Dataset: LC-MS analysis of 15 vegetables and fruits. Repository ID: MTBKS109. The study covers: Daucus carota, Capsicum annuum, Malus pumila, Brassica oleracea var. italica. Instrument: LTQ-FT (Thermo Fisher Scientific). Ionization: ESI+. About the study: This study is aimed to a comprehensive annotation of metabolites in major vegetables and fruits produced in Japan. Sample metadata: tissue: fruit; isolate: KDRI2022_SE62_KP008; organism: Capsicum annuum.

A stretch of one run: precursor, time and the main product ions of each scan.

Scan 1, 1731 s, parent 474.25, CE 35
LARGE (> 15 %) | 286.11, 456.23, 385.18
SMALL (≤ 15 %) | 197.04, 169.08

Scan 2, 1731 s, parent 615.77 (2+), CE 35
LARGE (> 15 %) | 1028.45, 607.12, 1029.41, 563.53, 203.08, 501.88, 493.61, 492.77, 582.43, 598.26, 608.02, 786.18, 900.35, 559.26, 874.37
SMALL (≤ 15 %) | 1011.46, 445.24, 787.36, 484.60, 560.07, 244.14, 567.26, 711.38, 549.52, 572.52, 850.44, 554.47, 357.02

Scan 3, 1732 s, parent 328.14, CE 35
LARGE (> 15 %) | 310.09

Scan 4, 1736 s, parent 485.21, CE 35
LARGE (> 15 %) | 302.11, 157.89, 320.11
SMALL (≤ 15 %) | 283.97, 319.49, 165.98, 467.04, 265.90

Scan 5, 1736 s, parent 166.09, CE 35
LARGE (> 15 %) | 119.89
SMALL (≤ 15 %) | 148.94

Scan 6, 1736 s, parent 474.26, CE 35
LARGE (> 15 %) | 286.18, 456.18, 385.10
SMALL (≤ 15 %) | 197.03, 169.13

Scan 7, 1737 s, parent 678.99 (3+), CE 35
LARGE (> 15 %) | 667.34, 607.31, 779.55, 714.99, 706.31, 661.61, 608.41, 948.41, 478.33, 820.37, 931.27
SMALL (≤ 15 %) | 697.13, 665.59, 535.47, 873.36, 525.43, 1049.65, 526.55, 897.19, 891.53, 589.23, 771.01, 949.36, 391.28, 822.89, 544.40, 821.33, 660.80

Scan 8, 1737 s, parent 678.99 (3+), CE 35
LARGE (> 15 %) | 667.16, 607.30, 779.38, 714.91, 706.24, 478.24, 820.43, 948.48, 535.38
SMALL (≤ 15 %) | 891.44, 665.51, 661.41, 608.30, 897.08, 589.21, 780.02, 525.35, 526.24, 658.55, 697.44, 656.49, 761.54, 770.54, 1049.48, 544.17, 873.53, 930.76, 599.49

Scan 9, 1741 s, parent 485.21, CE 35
LARGE (> 15 %) | 157.94, 302.02, 319.93
SMALL (≤ 15 %) | 284.04, 467.13, 165.98, 266.07, 139.90

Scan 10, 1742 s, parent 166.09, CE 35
LARGE (> 15 %) | 119.91
SMALL (≤ 15 %) | 148.90

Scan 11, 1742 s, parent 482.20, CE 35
LARGE (> 15 %) | 166.00
SMALL (≤ 15 %) | 464.10, 301.21, 472.84, 446.38, 185.03, 270.42

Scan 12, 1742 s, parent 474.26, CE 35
LARGE (> 15 %) | 286.16, 456.31, 385.21
SMALL (≤ 15 %) | 197.00, 169.06, 357.10

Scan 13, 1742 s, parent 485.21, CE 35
LARGE (> 15 %) | 157.99, 320.97, 303.11, 319.97, 301.97, 159.02
SMALL (≤ 15 %) | 468.13, 166.08, 284.15, 285.13, 166.97, 344.22, 477.54, 470.61, 454.71, 465.19, 438.04, 251.11, 466.15, 385.36, 469.53, 459.36, 371.00, 440.15, 445.49, 473.79, 417.13

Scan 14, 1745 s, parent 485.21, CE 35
LARGE (> 15 %) | 158.02, 320.01, 302.09
SMALL (≤ 15 %) | 283.98, 266.04, 166.01, 139.91

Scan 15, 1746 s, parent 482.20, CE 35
LARGE (> 15 %) | 166.01
SMALL (≤ 15 %) | 464.04

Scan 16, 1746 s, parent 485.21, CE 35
LARGE (> 15 %) | 157.95, 321.00, 303.11, 159.06, 302.06, 319.99, 166.00
SMALL (≤ 15 %) | 476.93, 468.13, 460.73, 405.46, 284.09, 412.87, 167.03, 433.46, 472.72, 475.90, 285.00, 458.22, 267.17, 371.50, 401.22, 415.18, 139.79

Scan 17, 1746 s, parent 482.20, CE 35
LARGE (> 15 %) | 165.91, 167.04, 465.13, 318.02, 473.70, 384.98, 474.34
SMALL (≤ 15 %) | 418.17, 439.76, 466.21, 460.49, 302.23, 475.40, 438.27, 368.19, 190.14, 445.67, 232.01, 354.29, 425.14, 340.32, 332.11, 442.68, 321.21, 338.42, 437.27, 330.67, 423.91

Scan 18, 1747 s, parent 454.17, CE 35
LARGE (> 15 %) | 212.99, 436.27, 308.21, 434.23, 166.09, 326.20, 355.91, 422.92, 427.91, 446.17, 289.07, 341.03
SMALL (≤ 15 %) | 375.08, 424.01, 363.16, 270.40, 334.33, 421.41, 243.98, 196.93, 437.13, 156.15, 411.23, 367.21, 251.25, 408.13, 322.74, 352.16

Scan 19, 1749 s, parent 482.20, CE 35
LARGE (> 15 %) | 166.01
SMALL (≤ 15 %) | 464.20, 367.49, 449.69

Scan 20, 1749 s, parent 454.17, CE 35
LARGE (> 15 %) | 213.15, 436.44, 326.17, 445.74, 391.13, 445.13, 289.11, 166.08
SMALL (≤ 15 %) | 317.33, 147.11, 339.00, 335.08, 435.55, 319.99, 340.95, 349.20, 390.05, 211.30, 382.01, 304.25, 243.78, 250.10, 408.30, 392.28, 363.92, 437.29, 347.64, 308.34

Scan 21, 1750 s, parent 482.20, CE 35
LARGE (> 15 %) | 165.90, 167.00, 318.00, 465.29
SMALL (≤ 15 %) | 385.14, 354.35, 464.57, 434.05, 475.93, 300.31, 473.08, 477.79, 270.19, 467.40, 466.24, 469.39, 301.81, 225.23, 350.30, 189.92, 327.29, 429.28, 450.95, 447.58, 352.14, 452.24, 326.20, 316.04

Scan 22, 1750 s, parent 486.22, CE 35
LARGE (> 15 %) | 157.93, 158.97, 321.00, 320.08, 303.10, 301.96, 165.89
SMALL (≤ 15 %) | 468.32, 477.47, 432.50, 284.11, 285.25, 455.02, 474.65, 167.02, 466.13

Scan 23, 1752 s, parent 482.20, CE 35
LARGE (> 15 %) | 166.03, 318.05, 167.00, 385.31
SMALL (≤ 15 %) | 465.31, 269.15, 433.89, 354.26, 393.98, 368.18, 225.21, 341.09, 466.36, 399.26, 437.35, 474.48, 367.52, 155.95, 450.53, 190.30, 237.11, 475.57, 235.31, 251.21, 170.90, 419.38, 254.29, 375.39

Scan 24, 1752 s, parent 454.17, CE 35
LARGE (> 15 %) | 213.14, 436.27, 326.24, 308.41
SMALL (≤ 15 %) | 410.44, 437.22, 285.37, 165.89, 365.29, 394.21, 289.04, 445.70, 211.02, 438.10, 131.11, 341.50, 414.09, 300.30, 358.72, 244.24, 307.11, 379.20, 424.36, 322.29, 411.16, 418.39, 335.94, 325.20

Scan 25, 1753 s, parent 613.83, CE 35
LARGE (> 15 %) | 413.17, 245.14, 595.33
SMALL (≤ 15 %) | 369.05, 484.24, 596.40, 414.25, 355.04

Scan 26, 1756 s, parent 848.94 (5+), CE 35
LARGE (> 15 %) | 836.68, 840.15, 823.49, 1022.54, 1017.41, 837.72, 1130.06, 838.76, 1008.99, 1006.82, 988.26, 826.72, 1018.19, 992.69, 1021.71, 831.10, 833.91, 983.33, 1056.54, 998.10, 1057.18, 1027.98
SMALL (≤ 15 %) | 816.09, 834.74, 765.32, 1001.66, 832.82, 1015.79

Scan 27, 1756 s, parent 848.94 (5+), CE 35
LARGE (> 15 %) | 836.57, 1022.34, 840.65, 1018.19, 833.74, 1017.48, 838.65, 837.48, 823.72, 819.85, 828.41, 832.91, 827.43, 1013.28, 1057.22, 1011.32, 831.33, 1020.55, 839.98, 765.35, 1008.97, 823.08, 835.13, 1005.12, 996.71, 830.19, 1056.42, 826.44

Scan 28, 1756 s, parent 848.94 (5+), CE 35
LARGE (> 15 %) | 840.28, 837.19, 823.29, 836.52, 1056.98, 1022.15, 833.71, 834.80, 838.34, 1130.84, 992.45, 832.67, 1018.12, 831.07, 1018.78, 839.29, 827.33, 1010.60, 1017.49, 1006.21, 1009.97, 1000.47, 1129.97, 823.97, 997.21, 822.34, 1023.19, 818.01

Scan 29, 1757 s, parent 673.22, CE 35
LARGE (> 15 %) | 663.98, 258.28, 507.52, 655.39, 377.27, 557.46, 636.28, 641.75, 597.31, 441.38, 615.09, 244.36, 370.98, 589.89, 580.16, 445.26, 654.76, 606.61, 543.91, 600.37, 430.52, 228.10, 622.73, 630.18, 624.43, 489.97, 661.32, 662.04

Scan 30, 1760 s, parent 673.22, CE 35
LARGE (> 15 %) | 655.25, 650.44, 372.08, 586.62, 596.14, 609.96, 499.94, 661.49, 571.11, 648.20, 654.41, 598.36, 662.55, 463.49, 557.44, 507.08, 624.38, 343.37, 508.12, 629.22, 616.38, 540.34, 630.84, 559.40, 552.01, 626.95, 371.28, 344.24

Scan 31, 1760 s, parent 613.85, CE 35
LARGE (> 15 %) | 413.21, 245.11, 595.33, 484.17, 369.17
SMALL (≤ 15 %) | 355.07, 414.32, 596.29, 485.10, 605.41, 570.40, 498.11, 479.96, 569.22, 448.12, 357.35, 564.69, 499.01, 563.10, 602.00, 578.01

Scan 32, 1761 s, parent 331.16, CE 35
LARGE (> 15 %) | 165.97, 313.16, 314.19, 256.06
SMALL (≤ 15 %) | 175.05, 211.05, 119.98

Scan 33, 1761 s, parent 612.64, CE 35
LARGE (> 15 %) | 601.85, 599.58, 597.37, 595.41, 590.02, 598.75, 447.06, 596.27, 600.35, 575.57, 604.44, 592.99
SMALL (≤ 15 %) | 498.51, 605.05, 484.33, 573.70, 587.64, 594.17, 355.09, 577.40, 460.26, 513.44, 394.38, 479.52, 587.01, 237.09, 489.40, 569.10

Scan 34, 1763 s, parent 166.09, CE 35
LARGE (> 15 %) | 119.86
SMALL (≤ 15 %) | 148.90

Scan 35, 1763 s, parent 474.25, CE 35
LARGE (> 15 %) | 286.11, 456.25, 385.20
SMALL (≤ 15 %) | 197.06, 169.00

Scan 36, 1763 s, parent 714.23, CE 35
LARGE (> 15 %) | 549.00
SMALL (≤ 15 %) | 570.35, 696.25, 630.97, 438.22

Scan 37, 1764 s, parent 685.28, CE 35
LARGE (> 15 %) | 520.19
SMALL (≤ 15 %) | 474.20

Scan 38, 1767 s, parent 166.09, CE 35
LARGE (> 15 %) | 119.89
SMALL (≤ 15 %) | 148.97

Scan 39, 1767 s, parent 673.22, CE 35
LARGE (> 15 %) | 654.70, 372.32, 573.03, 664.11, 257.99, 574.26, 371.01, 655.34, 568.45, 558.11, 661.96, 343.11, 609.21, 646.31, 559.39, 540.39, 482.41, 620.80, 490.34, 575.21, 471.78, 322.32, 387.72, 214.95, 213.95, 638.96, 571.64, 470.19

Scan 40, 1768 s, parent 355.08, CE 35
LARGE (> 15 %) | 337.19, 342.87, 224.05, 332.03, 181.95, 225.14, 309.19, 326.74, 310.17, 251.11, 345.73, 252.12, 313.65, 171.05, 336.27, 312.86, 249.05, 267.09, 311.00, 339.63, 268.20, 167.03, 319.24, 277.08, 354.98, 198.27
SMALL (≤ 15 %) | 283.11, 304.75

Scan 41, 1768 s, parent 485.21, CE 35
LARGE (> 15 %) | 157.97, 319.99
SMALL (≤ 15 %) | 166.01, 476.18, 467.32, 431.04, 302.18, 385.27, 442.31, 428.00, 402.56, 166.99, 448.55, 436.82, 468.36, 424.89, 370.29, 477.03, 470.13

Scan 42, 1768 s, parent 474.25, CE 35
LARGE (> 15 %) | 286.21, 456.13, 385.19
SMALL (≤ 15 %) | 197.03, 438.60, 465.21

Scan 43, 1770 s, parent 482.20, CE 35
LARGE (> 15 %) | 165.94

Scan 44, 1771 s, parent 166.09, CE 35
LARGE (> 15 %) | 119.90
SMALL (≤ 15 %) | 148.94

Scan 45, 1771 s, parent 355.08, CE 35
LARGE (> 15 %) | 345.37, 337.44, 313.31, 224.03, 319.05, 267.08, 257.14, 336.34, 200.76, 253.18, 346.27, 331.14, 340.17, 309.34, 165.95, 348.57, 339.51, 241.98, 277.18
SMALL (≤ 15 %) | 338.30, 264.44, 255.19, 250.14, 263.33, 249.10, 281.24, 217.03, 203.12

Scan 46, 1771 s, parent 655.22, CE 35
LARGE (> 15 %) | 339.23, 524.43, 637.26
SMALL (≤ 15 %) | 647.13, 548.91, 645.56, 525.19, 636.40, 581.98, 493.29, 507.46, 628.01, 489.99, 449.91, 588.84, 643.21, 455.59, 469.51, 416.16, 447.00, 508.30, 637.99, 329.39, 475.12, 609.03, 452.15, 516.28, 352.14

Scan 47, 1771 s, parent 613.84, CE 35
LARGE (> 15 %) | 413.19, 245.04, 595.31, 369.18
SMALL (≤ 15 %) | 484.27, 414.23, 596.25

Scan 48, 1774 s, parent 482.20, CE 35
LARGE (> 15 %) | 166.00
SMALL (≤ 15 %) | 464.16, 470.90, 468.23

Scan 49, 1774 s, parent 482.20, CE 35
LARGE (> 15 %) | 165.98, 167.02, 465.19, 369.31, 439.61, 444.51, 466.09
SMALL (≤ 15 %) | 473.89, 440.37, 471.48, 453.28, 213.13, 385.37, 266.22, 389.50, 321.13, 437.11, 369.93, 242.34, 438.32, 354.23, 450.42, 474.84, 282.11, 430.04, 417.29, 350.36, 379.93

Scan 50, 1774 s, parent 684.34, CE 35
LARGE (> 15 %) | 474.19, 342.18
SMALL (≤ 15 %) | 552.22

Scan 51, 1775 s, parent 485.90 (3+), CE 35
LARGE (> 15 %) | 589.52, 646.05, 672.08, 655.08, 421.72, 431.02, 442.37, 663.07, 580.46, 607.31, 448.45
SMALL (≤ 15 %) | 598.59, 436.85, 543.08, 345.73, 478.50, 166.03, 637.06, 607.93, 399.22, 393.33, 470.48, 748.30, 575.47, 553.24, 414.27, 452.25, 158.01
